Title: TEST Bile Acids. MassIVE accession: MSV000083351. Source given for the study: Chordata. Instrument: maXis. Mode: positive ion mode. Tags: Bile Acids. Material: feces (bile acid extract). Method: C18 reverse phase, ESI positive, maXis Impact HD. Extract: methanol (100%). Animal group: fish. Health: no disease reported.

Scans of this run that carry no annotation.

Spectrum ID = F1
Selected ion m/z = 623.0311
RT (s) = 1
M/Z;rel_int
289.9450;5
291.9383;4
329.9586;4
331.9545;11
351.9577;6
353.9559;5
393.9704;19
413.9767;14
415.9725;11
455.9878;18
457.9830;6
475.9940;20
477.9894;33
478.9898;4
540.0058;95
541.0089;10
558.0176;29
623.0319;100
//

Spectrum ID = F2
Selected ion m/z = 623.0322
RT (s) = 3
M/Z;rel_int
269.9377;4
287.9470;5
289.9425;5
331.9531;9
351.9594;6
353.9572;4
373.9636;4
393.9690;15
395.9643;4
413.9752;12
415.9726;11
455.9865;17
457.9822;5
475.9917;17
477.9887;35
540.0057;93
541.0062;9
558.0164;31
623.0317;100
//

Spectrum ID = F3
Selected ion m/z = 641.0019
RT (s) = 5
M/Z;rel_int
340.0128;9
395.9695;9
540.0016;16
582.0235;13
602.0245;100
603.0218;15
//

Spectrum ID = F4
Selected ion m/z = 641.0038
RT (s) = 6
M/Z;rel_int
332.7376;7
351.9680;7
475.0659;7
540.0162;15
582.0134;10
602.0247;100
603.0191;14
//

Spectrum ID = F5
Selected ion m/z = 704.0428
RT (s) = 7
M/Z;rel_int
503.9090;5
582.0193;11
602.0258;23
622.0236;6
637.9947;7
644.0094;100
645.0212;14
657.9872;5
685.9752;4
//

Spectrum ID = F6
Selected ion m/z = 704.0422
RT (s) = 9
M/Z;rel_int
582.0122;6
602.0266;21
644.0109;100
645.0180;11
685.9600;5
//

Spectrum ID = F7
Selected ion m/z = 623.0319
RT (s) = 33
M/Z;rel_int
289.9416;5
331.9541;9
351.9576;6
353.9564;4
393.9702;15
413.9751;11
415.9730;13
455.9885;14
457.9822;5
475.9940;18
477.9895;31
478.9866;4
540.0059;86
541.0078;10
558.0157;26
623.0317;100
//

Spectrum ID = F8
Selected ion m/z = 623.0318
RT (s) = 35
M/Z;rel_int
269.9363;4
289.9417;6
331.9534;10
351.9588;7
393.9698;19
413.9765;13
415.9731;12
455.9885;15
457.9826;5
475.9936;20
477.9888;35
478.9880;4
540.0056;92
541.0083;10
558.0163;27
623.0319;100
//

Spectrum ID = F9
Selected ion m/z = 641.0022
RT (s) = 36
M/Z;rel_int
420.8279;11
518.8864;17
557.8968;10
602.0235;100
603.0273;22
604.0197;10
//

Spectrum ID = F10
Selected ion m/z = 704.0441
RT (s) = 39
M/Z;rel_int
185.0290;4
374.8692;5
568.9492;4
602.0251;8
644.0116;100
645.0157;14
//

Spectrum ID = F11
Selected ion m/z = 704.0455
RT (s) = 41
M/Z;rel_int
602.0203;22
622.0338;11
644.0109;100
645.0187;17
657.9843;6
669.5817;4
685.9823;6
//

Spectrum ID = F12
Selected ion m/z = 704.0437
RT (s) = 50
M/Z;rel_int
497.5303;6
602.0222;15
603.0092;4
622.0142;6
643.9185;5
644.0137;100
645.0139;10
646.0156;4
685.9762;6
//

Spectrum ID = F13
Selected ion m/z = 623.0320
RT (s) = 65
M/Z;rel_int
289.9423;6
291.9374;5
331.9533;10
351.9589;7
353.9550;4
373.9633;4
393.9691;19
413.9765;14
415.9714;13
455.9857;16
457.9844;6
475.9942;20
477.9897;34
540.0059;93
541.0093;11
558.0175;32
623.0316;100
//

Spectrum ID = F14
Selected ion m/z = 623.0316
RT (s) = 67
M/Z;rel_int
289.9435;6
329.9580;4
331.9542;9
351.9598;7
353.9547;4
393.9696;18
413.9778;11
415.9727;10
455.9866;15
457.9824;5
475.9923;20
477.9886;35
478.9857;4
540.0053;87
541.0107;11
558.0161;29
623.0311;100
//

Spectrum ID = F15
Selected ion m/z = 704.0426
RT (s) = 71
M/Z;rel_int
173.7977;4
518.0017;5
582.0051;8
602.0249;20
611.9623;4
622.0317;6
644.0065;100
645.0109;11
646.0176;6
657.9921;6
//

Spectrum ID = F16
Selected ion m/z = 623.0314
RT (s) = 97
M/Z;rel_int
269.9379;4
287.9477;4
289.9441;5
329.9573;4
331.9513;10
351.9602;8
393.9699;19
395.9658;5
413.9759;14
415.9731;11
455.9869;17
457.9824;5
475.9931;22
477.9896;40
540.0056;97
541.0079;12
558.0169;31
559.0206;4
623.0308;100
//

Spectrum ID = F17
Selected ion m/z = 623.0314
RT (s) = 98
M/Z;rel_int
287.9471;4
289.9441;5
291.9387;4
329.9587;4
331.9543;10
351.9610;8
353.9561;5
393.9710;18
413.9768;10
415.9730;11
455.9888;16
457.9829;6
475.9940;17
477.9900;32
478.9823;4
540.0070;88
541.0098;12
558.0183;28
623.0330;100
//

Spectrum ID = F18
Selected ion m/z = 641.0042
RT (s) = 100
M/Z;rel_int
357.9942;14
536.6924;14
539.9977;27
542.0033;15
602.0172;100
//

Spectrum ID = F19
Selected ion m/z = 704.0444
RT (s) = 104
M/Z;rel_int
286.9343;6
602.0247;31
644.0148;100
644.9999;6
645.0343;10
685.9712;5
686.9676;5
//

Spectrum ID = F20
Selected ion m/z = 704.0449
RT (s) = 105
M/Z;rel_int
283.9355;4
602.0213;21
622.0207;4
644.0085;100
645.0175;11
646.0149;5
685.9614;6
686.0027;7
//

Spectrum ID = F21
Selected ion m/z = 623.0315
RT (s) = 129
M/Z;rel_int
289.9429;5
331.9546;9
333.9479;4
351.9591;6
353.9543;4
373.9666;4
393.9695;18
413.9782;11
415.9709;12
455.9863;17
457.9854;4
475.9945;19
477.9893;34
478.9903;5
540.0060;88
541.0083;12
558.0175;28
623.0322;100
//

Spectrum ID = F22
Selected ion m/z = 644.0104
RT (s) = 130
M/Z;rel_int
518.0048;9
582.0104;14
602.0240;41
603.0276;7
644.0079;100
//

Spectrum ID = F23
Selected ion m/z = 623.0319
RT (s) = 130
M/Z;rel_int
287.9469;4
289.9440;5
331.9541;9
351.9603;10
353.9583;5
393.9704;17
413.9760;12
415.9720;12
455.9866;18
457.9834;6
475.9939;20
477.9892;37
478.9871;4
540.0057;87
541.0092;10
558.0166;32
623.0317;100
//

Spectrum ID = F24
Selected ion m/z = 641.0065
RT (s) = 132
M/Z;rel_int
167.9678;11
602.0294;100
622.0515;10
//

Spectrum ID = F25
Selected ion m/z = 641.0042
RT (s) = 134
M/Z;rel_int
602.0285;100
602.8442;7
603.0205;13
604.0233;11
640.9993;13
//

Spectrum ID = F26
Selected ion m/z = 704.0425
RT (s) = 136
M/Z;rel_int
540.0244;7
602.0290;20
622.0285;10
644.0095;100
645.0145;13
646.0155;5
//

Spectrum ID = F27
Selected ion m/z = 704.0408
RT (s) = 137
M/Z;rel_int
150.0075;5
602.0231;17
644.0126;100
645.0165;10
//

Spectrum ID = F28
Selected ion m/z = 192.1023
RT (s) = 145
M/Z;rel_int
106.0745;5
107.0463;9
108.0789;7
134.0587;17
135.0377;5
139.9763;7
149.0807;12
150.0897;20
181.0755;5
192.0993;100
//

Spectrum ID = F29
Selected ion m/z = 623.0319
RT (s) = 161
M/Z;rel_int
269.9364;4
287.9472;5
289.9434;5
331.9530;10
351.9596;8
393.9706;21
413.9773;12
415.9718;15
455.9861;19
457.9833;6
475.9951;20
477.9895;37
478.9884;5
540.0054;99
541.0086;13
558.0168;31
623.0309;100
//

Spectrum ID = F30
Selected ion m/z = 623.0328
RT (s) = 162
M/Z;rel_int
289.9430;6
291.9378;5
331.9533;9
351.9602;8
353.9552;5
373.9635;4
393.9694;19
395.9676;4
413.9751;11
415.9715;13
455.9863;16
457.9852;7
475.9930;19
477.9892;37
478.9909;4
540.0054;96
541.0084;13
558.0152;31
623.0311;100
//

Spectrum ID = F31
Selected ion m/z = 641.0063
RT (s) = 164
M/Z;rel_int
326.0112;8
496.8348;9
538.0211;11
539.9954;16
582.0125;11
602.0216;100
603.0367;11
641.0009;31
//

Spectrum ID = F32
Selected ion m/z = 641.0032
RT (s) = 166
M/Z;rel_int
542.0028;11
602.0242;100
603.0261;11
603.6221;12
640.9996;10
//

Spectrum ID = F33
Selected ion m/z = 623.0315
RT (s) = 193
M/Z;rel_int
289.9432;5
331.9537;11
351.9596;8
353.9550;4
393.9709;18
413.9759;12
415.9705;11
455.9871;17
457.9827;4
475.9936;17
477.9883;33
478.9918;4
540.0055;92
541.0094;11
558.0157;30
623.0317;100
//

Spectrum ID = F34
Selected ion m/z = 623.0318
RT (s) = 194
M/Z;rel_int
287.9484;5
289.9423;5
290.9251;4
331.9539;9
351.9586;5
353.9556;4
393.9698;17
413.9784;11
415.9722;12
455.9873;17
457.9874;5
475.9942;19
477.9895;32
478.9852;4
540.0060;88
541.0070;10
558.0170;29
623.0315;100
//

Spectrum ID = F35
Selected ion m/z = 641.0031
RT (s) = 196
M/Z;rel_int
204.9811;10
581.9988;11
602.0223;100
603.0269;22
//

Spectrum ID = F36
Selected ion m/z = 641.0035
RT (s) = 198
M/Z;rel_int
270.1340;11
434.9642;12
602.0242;100
603.0289;22
622.0215;15
//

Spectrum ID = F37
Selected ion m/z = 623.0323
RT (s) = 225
M/Z;rel_int
287.9452;4
289.9421;6
291.9373;4
331.9527;11
351.9592;6
373.9641;4
393.9702;17
413.9763;13
415.9714;12
455.9865;20
457.9823;6
475.9921;20
477.9887;36
478.9908;4
540.0058;95
541.0092;11
558.0172;30
623.0322;100
//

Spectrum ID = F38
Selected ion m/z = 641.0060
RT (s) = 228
M/Z;rel_int
237.0319;16
424.2600;14
494.9678;13
526.7831;15
540.0008;18
542.2546;13
579.8834;12
582.0133;17
589.1565;16
602.0159;100
603.0119;23
637.9643;14
641.0049;18
//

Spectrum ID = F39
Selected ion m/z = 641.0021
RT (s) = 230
M/Z;rel_int
207.9653;14
403.0707;16
529.2977;15
602.0222;100
603.0167;15
622.0397;18
633.0171;14
//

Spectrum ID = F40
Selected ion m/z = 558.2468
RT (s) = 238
M/Z;rel_int
207.0719;4
212.1107;4
218.0203;4
278.1449;4
369.1309;4
500.2285;4
552.2455;5
558.2452;100
//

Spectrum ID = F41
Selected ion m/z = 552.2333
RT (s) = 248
M/Z;rel_int
115.9624;1
133.9685;3
190.9463;1
210.9571;1
232.1734;1
261.0324;2
315.1005;1
331.0160;1
336.0343;1
337.2537;1
411.2479;3
412.2779;1
415.0115;1
498.2128;1
516.2142;2
518.2795;1
534.2249;2
535.2180;1
536.2635;2
552.2295;100
//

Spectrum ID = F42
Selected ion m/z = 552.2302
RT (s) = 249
M/Z;rel_int
133.9689;1
140.0716;1
145.1027;1
159.1164;1
182.1187;1
187.1513;1
223.1433;1
313.1279;1
331.9344;1
361.0316;1
409.2120;1
411.2515;2
427.2246;1
463.1688;1
496.2259;1
516.2090;1
518.2594;1
534.2181;2
535.2303;1
536.2302;1
537.2545;1
552.2280;100
//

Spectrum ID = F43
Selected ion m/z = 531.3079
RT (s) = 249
M/Z;rel_int
126.0218;11
148.0045;5
197.1330;7
199.1473;9
208.0639;14
209.1309;9
213.1601;4
225.1651;5
227.1434;17
227.1783;7
253.1575;12
255.1717;4
262.1114;5
317.2292;7
319.2443;18
335.2344;32
336.2408;7
337.2547;42
338.2542;9
352.1682;6
353.2414;5
354.2505;5
460.2500;14
462.2668;100
463.2650;15
478.2626;16
479.2675;6
480.2796;10
//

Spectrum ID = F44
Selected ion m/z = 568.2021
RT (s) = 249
M/Z;rel_int
119.0905;2
148.0089;4
184.0759;2
253.1960;3
408.0821;4
409.0866;2
443.0944;2
500.1592;3
513.1669;3
514.1769;11
514.2292;3
515.1863;7
516.1862;100
517.1909;23
518.1895;3
532.1830;7
533.1987;8
534.2001;34
535.2006;15
550.1996;4
551.2101;3
552.2085;18
553.2311;3
554.2448;2
566.2002;3
//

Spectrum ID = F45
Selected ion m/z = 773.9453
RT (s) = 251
M/Z;rel_int
319.2417;2
337.2524;15
338.2560;4
462.2664;100
463.2697;28
464.2686;8
480.2771;42
481.2809;12
482.2788;4
498.2877;29
499.2916;9
500.2889;2
516.2979;10
517.3023;3
//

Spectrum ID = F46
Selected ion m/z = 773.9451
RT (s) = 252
M/Z;rel_int
319.2413;2
337.2506;17
338.2554;4
462.2654;100
463.2689;29
464.2664;9
480.2764;43
481.2792;13
482.2783;4
498.2870;26
499.2915;7
500.2909;3
516.2968;9
517.3025;3
//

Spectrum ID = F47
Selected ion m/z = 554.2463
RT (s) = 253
M/Z;rel_int
104.1085;1
107.0537;1
147.1123;1
148.0052;2
227.1438;1
237.1666;1
359.2327;1
377.2436;1
395.2582;1
413.2663;1
424.1269;1
429.2399;1
430.2421;1
462.2771;1
484.2542;2
485.2526;1
500.2084;3
501.2228;1
502.2593;1
516.1862;2
518.2285;5
519.2214;2
520.2773;1
536.2336;9
537.2394;4
538.2399;1
538.2856;1
554.2443;100
//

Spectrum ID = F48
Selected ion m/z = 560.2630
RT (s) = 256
M/Z;rel_int
155.0785;2
254.2122;2
304.8947;2
375.2515;2
398.2048;2
405.1276;2
501.2462;2
506.2569;3
516.1904;8
518.2295;3
524.2403;3
534.1908;2
536.2345;3
554.2457;4
560.2620;100
//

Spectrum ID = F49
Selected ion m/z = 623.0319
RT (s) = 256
M/Z;rel_int
269.9365;4
287.9475;5
289.9417;7
290.9250;4
291.9392;4
329.9577;4
331.9531;13
333.9519;5
351.9596;9
353.9556;5
373.9644;4
393.9699;22
413.9769;15
415.9732;15
455.9869;21
457.9846;6
475.9943;20
477.9891;38
478.9855;4
540.0060;100
541.0079;10
558.0159;33
559.0197;4
623.0317;98
//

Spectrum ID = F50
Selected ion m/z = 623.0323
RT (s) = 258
M/Z;rel_int
269.9374;4
287.9448;4
289.9450;7
290.9279;4
291.9398;4
292.9231;4
329.9598;4
331.9536;11
333.9485;4
351.9588;7
353.9564;5
373.9619;3
393.9702;22
411.9828;4
413.9767;14
415.9717;14
455.9875;20
457.9836;6
475.9921;21
477.9893;35
478.9870;4
540.0057;100
541.0077;11
558.0156;33
559.0207;4
623.0317;96
//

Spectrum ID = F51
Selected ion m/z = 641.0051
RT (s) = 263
M/Z;rel_int
220.0534;14
375.1997;15
492.9336;18
540.0020;14
582.0298;21
587.2522;14
589.2060;18
602.0192;100
603.0214;23
620.9484;15
//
